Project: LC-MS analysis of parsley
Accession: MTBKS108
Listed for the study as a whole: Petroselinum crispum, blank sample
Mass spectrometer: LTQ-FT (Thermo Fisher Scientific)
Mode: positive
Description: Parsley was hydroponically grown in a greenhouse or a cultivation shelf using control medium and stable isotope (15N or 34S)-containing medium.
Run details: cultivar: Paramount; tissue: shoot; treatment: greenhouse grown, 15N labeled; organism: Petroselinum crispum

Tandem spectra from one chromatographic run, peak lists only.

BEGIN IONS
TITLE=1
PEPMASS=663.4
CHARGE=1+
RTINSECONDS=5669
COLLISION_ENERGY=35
237.0 9
267.3 13
269.4 12
285.3 10
309.5 10
321.3 12
333.3 16
341.5 11
451.5 11
471.3 24
477.3 22
487.3 11
491.4 18
499.4 13
501.4 47
503.0 26
517.2 12
543.5 9
551.2 19
563.6 11
575.4 12
603.5 17
607.1 36
609.5 20
619.3 18
627.4 54
644.7 17
645.5 100
END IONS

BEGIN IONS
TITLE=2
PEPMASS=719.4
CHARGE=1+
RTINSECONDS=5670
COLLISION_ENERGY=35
230.1 10
243.3 16
245.1 23
283.5 13
377.0 8
393.3 19
398.8 16
423.1 11
430.6 24
441.4 20
449.4 12
460.2 13
475.4 100
493.6 9
501.6 15
507.5 31
561.5 18
584.2 16
589.7 10
618.5 17
644.4 12
650.2 11
659.6 36
661.8 22
669.3 16
685.5 9
700.6 36
701.4 60
END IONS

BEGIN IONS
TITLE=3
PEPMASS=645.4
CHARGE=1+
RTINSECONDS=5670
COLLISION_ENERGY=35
195.2 4
211.0 4
267.3 5
269.3 9
285.2 6
287.2 4
297.1 4
307.3 4
313.2 4
323.2 9
339.3 5
341.1 7
359.2 9
383.4 4
395.3 8
397.4 4
415.3 7
433.4 17
449.5 4
487.2 5
501.4 6
571.4 6
587.4 3
591.5 8
609.3 24
613.3 6
627.3 100
628.6 4
END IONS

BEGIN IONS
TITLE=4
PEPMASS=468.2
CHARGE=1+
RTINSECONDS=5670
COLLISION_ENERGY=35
160.7 9
187.0 9
212.7 19
219.4 17
223.3 15
235.0 11
237.1 17
251.1 14
283.0 34
299.0 17
305.3 88
309.4 13
318.5 10
323.4 24
381.3 13
384.4 10
391.4 11
408.8 21
409.5 18
410.4 10
411.4 14
415.4 10
422.9 19
437.2 15
441.2 23
445.4 13
451.2 100
452.6 23
END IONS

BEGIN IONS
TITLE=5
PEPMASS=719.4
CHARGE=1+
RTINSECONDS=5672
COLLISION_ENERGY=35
325.4 27
365.4 28
367.2 16
413.4 13
439.3 16
449.6 13
460.3 13
465.6 10
475.5 100
487.5 12
491.4 30
492.5 16
507.2 39
517.6 14
529.4 15
535.3 21
565.3 12
589.3 29
604.9 17
605.6 13
630.4 13
633.3 12
657.1 11
659.3 52
682.9 11
689.4 14
700.6 82
701.4 46
END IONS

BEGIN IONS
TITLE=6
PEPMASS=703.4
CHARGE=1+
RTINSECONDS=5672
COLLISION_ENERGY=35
453.3 26
491.3 100
541.3 3
END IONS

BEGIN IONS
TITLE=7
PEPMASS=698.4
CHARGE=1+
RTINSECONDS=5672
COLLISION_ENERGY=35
212.2 10
223.0 13
251.1 10
267.0 23
281.0 21
283.3 11
298.2 23
335.4 16
341.0 24
344.4 11
355.1 33
370.9 55
395.3 11
429.2 12
445.0 54
447.3 13
485.4 19
501.5 41
502.5 75
503.4 100
564.8 12
629.4 47
646.8 35
647.5 71
664.5 17
665.3 44
668.4 20
682.4 34
END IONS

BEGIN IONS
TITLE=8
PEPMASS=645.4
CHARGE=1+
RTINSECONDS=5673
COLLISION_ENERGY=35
187.1 3
239.1 4
267.3 3
269.3 10
285.3 3
299.2 4
301.0 4
305.4 4
307.2 6
323.4 5
325.4 5
341.2 13
359.4 6
377.3 4
395.3 9
415.4 10
431.5 3
433.4 15
451.2 4
501.4 3
571.4 4
585.3 4
587.5 4
591.3 3
609.4 22
613.3 5
627.2 100
628.1 3
END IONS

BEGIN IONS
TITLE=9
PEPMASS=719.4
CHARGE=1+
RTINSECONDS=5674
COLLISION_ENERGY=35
245.1 34
265.6 14
269.0 17
399.4 18
449.5 13
460.5 14
469.2 27
471.3 21
475.4 100
477.5 16
501.2 12
507.2 77
509.0 13
531.3 22
537.5 23
559.2 13
576.6 17
584.4 14
604.5 17
605.3 22
619.9 13
631.3 13
641.6 15
658.4 16
660.9 22
662.4 16
689.8 22
701.6 59
END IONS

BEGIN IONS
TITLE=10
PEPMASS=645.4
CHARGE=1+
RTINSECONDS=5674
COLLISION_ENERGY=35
215.2 3
249.2 3
269.3 8
272.9 4
285.3 3
295.2 3
307.5 6
323.2 7
339.3 4
341.3 10
359.4 5
377.3 3
395.4 9
397.3 4
415.3 11
433.3 17
499.5 4
501.5 5
517.1 3
541.4 4
555.7 4
571.4 5
585.3 5
597.5 3
609.4 24
613.4 3
626.8 10
627.4 100
END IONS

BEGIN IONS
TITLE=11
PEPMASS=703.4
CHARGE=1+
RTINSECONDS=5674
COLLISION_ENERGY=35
453.2 27
491.3 100
492.3 3
END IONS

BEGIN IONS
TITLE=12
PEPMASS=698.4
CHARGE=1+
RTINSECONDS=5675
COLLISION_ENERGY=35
267.1 16
281.1 8
309.2 4
324.6 5
341.1 11
355.1 18
371.0 38
404.3 5
411.4 18
429.2 4
445.0 21
447.4 7
501.3 12
502.4 35
503.5 100
509.5 8
518.5 13
521.6 8
530.6 9
594.0 5
621.6 5
640.3 4
647.3 83
656.3 5
664.5 4
665.1 33
682.1 24
682.8 8
END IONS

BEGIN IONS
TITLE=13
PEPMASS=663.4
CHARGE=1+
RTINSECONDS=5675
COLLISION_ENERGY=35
207.0 11
247.2 10
267.4 13
309.3 9
324.2 8
333.2 12
334.2 11
360.3 10
381.3 10
421.5 11
449.3 9
467.1 52
471.2 10
502.5 14
504.4 32
561.8 11
586.3 9
603.6 11
606.3 9
607.1 10
607.9 12
608.5 9
610.1 12
621.0 9
627.6 10
628.4 31
646.3 100
647.2 16
END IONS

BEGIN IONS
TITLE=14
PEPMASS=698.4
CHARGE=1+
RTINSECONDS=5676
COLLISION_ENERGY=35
281.2 27
341.2 5
355.0 28
359.1 6
371.1 23
379.4 6
389.5 8
444.9 27
485.4 14
501.5 16
502.4 46
503.5 100
514.4 7
517.3 6
521.4 6
581.8 6
609.7 7
641.3 5
646.7 23
647.5 89
656.1 6
664.9 42
665.6 12
668.3 9
681.2 7
682.3 13
683.0 9
683.8 7
END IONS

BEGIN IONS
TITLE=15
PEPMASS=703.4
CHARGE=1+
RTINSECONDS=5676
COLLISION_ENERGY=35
453.4 28
491.2 100
END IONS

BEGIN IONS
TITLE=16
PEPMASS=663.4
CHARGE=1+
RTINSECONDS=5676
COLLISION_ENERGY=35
257.5 7
285.2 6
332.5 6
345.4 6
355.6 8
392.2 8
409.1 9
421.3 24
426.4 7
431.1 8
443.2 6
449.2 40
466.9 9
472.2 8
501.6 9
502.4 24
503.3 6
504.1 13
543.9 7
550.0 5
551.4 10
552.3 6
578.4 8
608.2 10
610.4 11
628.4 29
636.6 7
646.2 100
END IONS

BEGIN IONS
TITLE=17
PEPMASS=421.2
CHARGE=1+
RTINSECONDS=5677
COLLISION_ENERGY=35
163.0 10
177.1 10
187.0 6
200.9 13
202.1 8
219.2 8
220.1 7
229.2 11
230.1 7
233.1 12
245.0 34
246.1 33
247.2 12
248.2 11
261.1 12
298.2 6
299.1 13
300.2 15
318.2 6
319.2 7
320.3 7
337.2 12
338.1 25
376.4 6
386.2 9
394.2 9
403.6 38
404.2 100
END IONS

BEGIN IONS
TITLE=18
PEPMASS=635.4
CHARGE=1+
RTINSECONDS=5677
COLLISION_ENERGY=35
190.9 5
195.2 7
207.3 6
251.1 15
256.3 7
279.1 7
310.4 6
320.5 6
323.2 22
341.2 41
352.8 7
354.4 4
382.7 6
392.1 4
422.3 7
439.2 48
488.4 5
495.1 6
504.3 7
523.2 5
528.8 100
548.4 6
576.3 19
600.4 10
601.3 5
617.7 10
618.4 42
619.3 25
END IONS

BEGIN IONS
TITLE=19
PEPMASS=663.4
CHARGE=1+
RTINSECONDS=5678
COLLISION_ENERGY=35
269.4 11
310.4 11
323.0 23
333.3 15
378.3 12
404.2 10
408.4 10
414.4 11
416.0 12
432.4 13
449.2 37
455.3 14
502.5 59
504.5 16
518.2 12
544.3 11
552.5 12
574.3 16
592.6 13
604.3 11
606.6 18
608.4 18
610.4 23
627.7 11
628.9 32
645.6 15
646.4 100
647.0 13
END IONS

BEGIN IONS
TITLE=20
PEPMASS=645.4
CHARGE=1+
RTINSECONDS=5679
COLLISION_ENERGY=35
215.3 5
267.1 10
269.2 11
270.1 5
272.2 4
287.2 4
299.8 3
318.5 3
339.1 4
340.4 5
342.3 11
359.4 4
395.1 7
396.2 7
415.2 8
416.3 11
425.5 3
433.4 3
434.3 18
502.5 6
554.5 3
560.5 3
572.1 4
592.4 6
600.7 5
610.6 14
628.3 100
629.1 3
END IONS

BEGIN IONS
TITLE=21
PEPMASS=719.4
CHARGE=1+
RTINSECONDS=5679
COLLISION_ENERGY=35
237.1 20
390.8 15
392.7 25
469.1 16
475.4 34
476.3 15
485.5 10
503.3 27
507.3 100
508.2 24
516.0 7
539.7 14
542.3 8
543.7 13
550.5 9
570.4 11
573.1 18
602.7 11
603.4 15
617.5 13
648.7 9
657.4 9
659.6 26
661.8 14
674.2 7
690.0 16
699.8 8
702.3 44
END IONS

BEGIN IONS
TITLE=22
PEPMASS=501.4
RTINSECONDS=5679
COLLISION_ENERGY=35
149.1 10
159.2 10
169.1 8
171.2 13
183.1 6
185.2 6
187.2 5
195.1 34
213.1 7
269.2 10
271.3 9
279.2 6
295.3 6
299.4 5
301.2 6
313.3 6
325.2 9
341.3 6
389.4 9
391.4 41
403.4 6
409.4 99
427.4 23
445.5 20
447.4 10
457.4 7
465.4 16
483.3 100
END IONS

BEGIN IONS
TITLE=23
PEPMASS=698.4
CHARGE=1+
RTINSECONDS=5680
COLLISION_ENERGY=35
307.3 3
409.4 3
483.4 6
501.3 100
519.3 3
627.3 3
644.9 5
645.5 39
662.8 4
663.5 10
END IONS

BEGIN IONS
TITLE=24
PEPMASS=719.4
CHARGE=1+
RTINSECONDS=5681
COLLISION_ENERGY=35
404.4 9
406.4 11
418.1 26
462.9 15
469.4 18
470.5 23
490.8 10
504.5 11
506.0 23
507.4 100
508.4 19
520.1 14
527.0 10
562.6 15
617.4 13
632.6 10
645.2 18
659.6 20
660.5 29
661.7 18
674.2 18
685.1 27
691.4 9
701.6 52
702.3 35
702.9 14
711.1 15
719.6 12
END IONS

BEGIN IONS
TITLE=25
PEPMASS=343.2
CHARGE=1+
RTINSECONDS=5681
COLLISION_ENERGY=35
191.0 100
314.4 2
324.3 8
325.3 22
END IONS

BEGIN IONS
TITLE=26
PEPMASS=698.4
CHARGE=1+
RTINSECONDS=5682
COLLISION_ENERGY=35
307.3 3
409.4 3
483.4 7
501.3 100
519.6 2
627.4 3
645.3 42
663.3 12
END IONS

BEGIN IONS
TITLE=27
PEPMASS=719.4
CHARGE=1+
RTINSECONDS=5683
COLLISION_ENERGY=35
209.0 7
262.3 11
309.2 6
349.3 19
371.9 7
381.0 8
461.3 8
469.4 25
470.3 8
476.2 17
491.6 10
505.4 6
507.3 100
508.2 37
519.5 9
527.2 6
531.7 20
537.4 6
545.4 8
555.6 7
557.3 6
563.5 10
605.0 10
617.5 8
659.5 12
661.4 8
701.7 29
702.6 18
END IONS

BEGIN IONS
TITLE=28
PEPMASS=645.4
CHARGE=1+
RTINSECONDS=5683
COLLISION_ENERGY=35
212.3 5
267.0 4
269.2 7
270.2 7
273.2 5
278.3 6
285.2 4
289.3 5
340.5 4
341.3 16
342.3 13
360.2 6
380.3 4
395.4 7
396.2 4
398.2 5
415.3 9
416.3 12
433.1 18
434.3 14
502.3 6
536.4 4
542.4 4
572.4 8
587.2 5
610.3 25
628.4 100
629.2 4
END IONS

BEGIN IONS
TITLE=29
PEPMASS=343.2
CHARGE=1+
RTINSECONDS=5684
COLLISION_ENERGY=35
191.1 100
307.2 3
314.4 2
324.4 11
325.3 14
END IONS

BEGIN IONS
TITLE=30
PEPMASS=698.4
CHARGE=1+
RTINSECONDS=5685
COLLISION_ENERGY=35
307.3 4
409.4 3
483.4 7
501.4 100
627.4 3
645.3 38
663.3 10
END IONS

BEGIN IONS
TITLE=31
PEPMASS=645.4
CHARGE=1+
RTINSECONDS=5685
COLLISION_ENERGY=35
227.1 4
256.7 6
269.2 5
270.2 6
275.1 6
296.4 5
324.3 10
341.3 12
342.3 12
359.1 9
360.3 9
380.3 4
396.2 8
397.3 6
415.2 5
416.4 13
418.3 5
433.4 8
434.4 20
502.4 9
536.5 5
570.4 5
583.4 4
586.4 9
592.4 16
609.3 5
610.4 37
628.3 100
END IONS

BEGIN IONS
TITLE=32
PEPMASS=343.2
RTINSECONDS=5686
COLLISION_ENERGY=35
191.0 100
324.4 10
325.4 18
END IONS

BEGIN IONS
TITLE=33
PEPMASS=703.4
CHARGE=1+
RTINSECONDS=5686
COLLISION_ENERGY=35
453.3 29
454.4 7
491.3 100
492.3 33
686.5 6
END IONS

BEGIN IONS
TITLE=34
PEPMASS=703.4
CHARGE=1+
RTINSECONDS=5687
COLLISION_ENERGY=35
453.3 27
454.3 6
491.3 100
492.3 31
686.4 6
END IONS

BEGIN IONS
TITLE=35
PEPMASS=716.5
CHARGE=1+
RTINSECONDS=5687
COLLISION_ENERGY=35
267.3 30
283.3 24
303.1 29
322.5 32
355.1 37
386.8 31
401.3 39
411.9 29
416.1 31
417.1 34
427.1 35
445.0 24
462.4 34
468.5 67
479.3 32
491.3 32
492.5 31
546.5 23
557.3 44
561.2 21
564.8 44
571.7 25
617.5 46
654.1 21
661.1 29
680.9 22
698.1 71
699.1 100
END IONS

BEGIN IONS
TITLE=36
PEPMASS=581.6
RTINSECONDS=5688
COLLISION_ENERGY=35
221.3 34
222.0 17
233.1 19
255.1 20
266.8 22
275.3 51
287.1 31
299.2 30
321.2 32
327.4 17
337.3 43
355.3 24
373.4 28
382.2 17
393.3 21
407.5 38
413.5 21
435.6 24
449.3 21
451.3 21
493.0 37
495.4 18
507.3 33
521.6 21
535.2 37
545.2 23
563.2 100
564.3 48
END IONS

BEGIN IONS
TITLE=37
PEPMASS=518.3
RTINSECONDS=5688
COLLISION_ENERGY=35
169.1 11
172.7 7
177.1 7
185.1 8
191.2 6
197.0 8
232.1 6
240.2 7
251.4 9
268.3 78
271.1 22
283.1 10
296.4 100
297.3 10
298.0 8
310.4 10
320.3 8
324.3 7
341.3 7
403.6 10
414.2 7
433.1 6
461.1 8
484.1 9
485.9 9
499.8 8
501.3 29
503.3 7
END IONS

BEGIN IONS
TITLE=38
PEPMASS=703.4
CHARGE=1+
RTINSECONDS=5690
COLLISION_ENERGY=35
453.3 26
454.3 8
491.3 100
492.4 26
686.5 5
END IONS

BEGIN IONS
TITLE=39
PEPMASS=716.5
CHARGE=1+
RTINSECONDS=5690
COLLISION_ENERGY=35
241.3 15
267.0 25
281.3 17
295.3 28
300.8 15
323.3 15
324.9 17
341.2 14
349.0 17
369.5 21
370.7 19
382.2 22
391.4 17
413.6 16
458.8 19
473.6 17
521.1 18
533.5 21
559.1 23
585.1 29
599.5 22
621.5 17
641.8 24
655.5 14
656.5 15
663.1 31
672.5 38
698.9 100
END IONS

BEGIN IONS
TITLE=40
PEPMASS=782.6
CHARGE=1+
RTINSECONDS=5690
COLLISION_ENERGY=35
297.2 27
304.2 24
375.2 33
390.4 20
403.5 36
418.3 21
466.3 23
467.3 20
489.3 29
491.6 22
492.2 22
511.6 22
552.3 36
579.0 22
585.6 32
594.2 24
596.2 49
619.2 37
620.4 32
634.9 30
638.6 44
695.4 23
719.2 64
724.1 22
735.2 29
746.6 22
764.6 100
765.3 84
END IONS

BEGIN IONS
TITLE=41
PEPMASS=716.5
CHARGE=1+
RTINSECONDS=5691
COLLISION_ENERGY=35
227.0 20
262.3 18
303.7 21
325.1 17
389.5 23
391.4 17
405.2 18
412.3 41
414.0 16
419.3 38
438.2 20
469.5 15
477.3 27
528.5 22
547.6 20
558.4 25
581.4 51
612.1 19
628.7 46
640.9 24
647.0 19
656.6 30
657.5 58
658.6 36
668.7 18
682.3 30
684.7 17
699.1 100
END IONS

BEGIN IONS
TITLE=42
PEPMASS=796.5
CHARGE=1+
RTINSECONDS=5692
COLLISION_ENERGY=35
369.1 14
377.7 15
379.3 18
413.4 17
416.9 15
423.7 33
454.4 41
482.3 17
489.5 20
495.4 21
531.9 22
544.6 14
550.7 27
573.6 18
580.3 23
581.4 100
591.8 24
599.6 51
607.5 39
684.3 18
706.8 21
736.5 24
743.1 40
759.7 18
761.1 28
768.5 15
778.7 34
780.2 17
END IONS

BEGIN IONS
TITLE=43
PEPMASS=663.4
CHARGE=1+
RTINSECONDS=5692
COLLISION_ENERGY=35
219.6 7
269.4 19
287.4 7
308.6 10
316.5 9
335.3 8
361.3 8
405.1 8
422.1 8
429.7 9
433.4 11
445.5 12
457.1 10
468.1 15
501.4 8
503.1 17
505.1 9
515.3 8
519.2 9
521.4 31
523.4 15
557.3 8
579.4 7
607.3 14
617.4 9
629.3 33
633.2 12
647.4 100
END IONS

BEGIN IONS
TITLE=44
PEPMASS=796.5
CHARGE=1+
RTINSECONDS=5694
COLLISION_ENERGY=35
297.3 8
309.4 11
340.7 8
343.2 7
379.5 13
437.3 9
465.3 7
485.1 12
509.4 7
533.7 17
563.6 47
566.4 10
581.5 100
587.4 12
592.6 11
599.3 76
606.5 26
622.7 13
629.6 8
649.3 9
654.8 9
693.8 8
719.3 7
737.1 11
738.7 8
761.0 48
761.6 9
778.3 46
END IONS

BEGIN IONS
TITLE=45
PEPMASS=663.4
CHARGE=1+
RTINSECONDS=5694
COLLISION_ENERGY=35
291.3 10
340.2 7
381.2 7
403.4 8
417.4 9
422.4 12
423.4 8
450.3 8
451.3 15
465.6 8
468.1 14
491.4 10
503.7 19
507.2 13
515.1 13
519.4 8
521.3 11
529.3 7
544.4 7
551.4 10
591.4 20
605.6 17
611.5 23
629.6 13
633.5 20
635.3 7
646.6 16
647.4 100
END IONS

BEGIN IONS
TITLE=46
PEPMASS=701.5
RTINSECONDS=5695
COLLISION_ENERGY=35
267.9 12
269.3 14
274.1 17
307.3 14
335.4 38
365.9 15
367.3 15
409.2 18
417.4 13
433.1 18
487.1 14
502.2 30
508.6 12
515.4 12
527.4 17
529.4 17
563.4 20
571.4 22
585.7 20
592.3 12
613.6 13
630.6 13
638.8 17
641.5 21
643.6 13
648.2 48
683.5 100
684.5 12
END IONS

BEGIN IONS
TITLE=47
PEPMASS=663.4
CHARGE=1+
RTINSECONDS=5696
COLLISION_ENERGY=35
291.2 9
309.2 12
311.3 9
324.5 11
329.7 8
351.3 12
361.2 11
403.3 11
417.2 18
419.4 13
449.1 10
463.2 8
468.2 10
477.3 11
491.3 9
501.6 15
502.6 20
503.4 19
523.2 8
533.4 10
537.0 13
545.4 8
553.1 10
593.7 8
605.6 19
629.3 10
646.8 28
647.6 100
END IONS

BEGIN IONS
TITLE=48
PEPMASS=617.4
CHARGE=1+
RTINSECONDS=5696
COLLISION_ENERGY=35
182.7 7
195.2 14
221.0 9
271.1 6
275.1 8
308.7 6
310.0 7
316.9 6
339.2 7
353.3 6
355.3 13
371.2 6
373.3 6
375.5 6
377.4 11
383.3 5
387.5 7
405.3 6
427.5 6
431.4 16
499.6 6
523.0 10
541.3 6
543.2 11
559.4 9
575.7 15
581.3 24
599.5 100
END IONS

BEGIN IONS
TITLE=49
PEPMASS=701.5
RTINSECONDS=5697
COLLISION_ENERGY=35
215.1 43
255.1 65
268.8 37
313.6 64
325.2 54
371.1 71
429.2 49
435.7 36
446.1 73
451.2 43
469.2 73
486.3 100
495.2 34
501.3 50
504.5 94
527.6 53
549.2 43
579.3 36
583.4 43
587.4 37
597.2 51
627.3 46
643.4 48
648.3 98
666.3 75
667.5 35
673.3 97
683.5 65
END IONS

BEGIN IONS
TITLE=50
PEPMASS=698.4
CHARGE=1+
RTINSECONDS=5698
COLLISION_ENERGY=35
307.4 4
308.4 3
309.2 2
317.2 4
395.4 5
456.6 2
483.4 10
484.6 6
501.4 80
502.5 100
513.1 3
520.6 3
553.3 2
561.0 2
569.3 3
585.6 3
609.2 2
610.5 5
627.1 11
627.7 3
630.4 5
645.4 61
646.4 89
654.5 3
663.3 27
664.1 10
680.5 7
681.5 3
END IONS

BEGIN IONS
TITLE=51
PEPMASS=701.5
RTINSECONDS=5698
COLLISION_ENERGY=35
291.3 68
307.2 42
313.2 30
315.4 27
335.1 26
337.1 36
363.3 58
372.1 58
429.4 44
432.1 34
453.3 35
471.5 28
480.4 63
481.6 32
487.3 43
504.4 48
528.5 49
529.4 26
544.5 27
587.8 28
593.5 44
595.4 34
627.1 27
639.8 43
669.5 42
682.7 29
683.7 100
701.1 32
END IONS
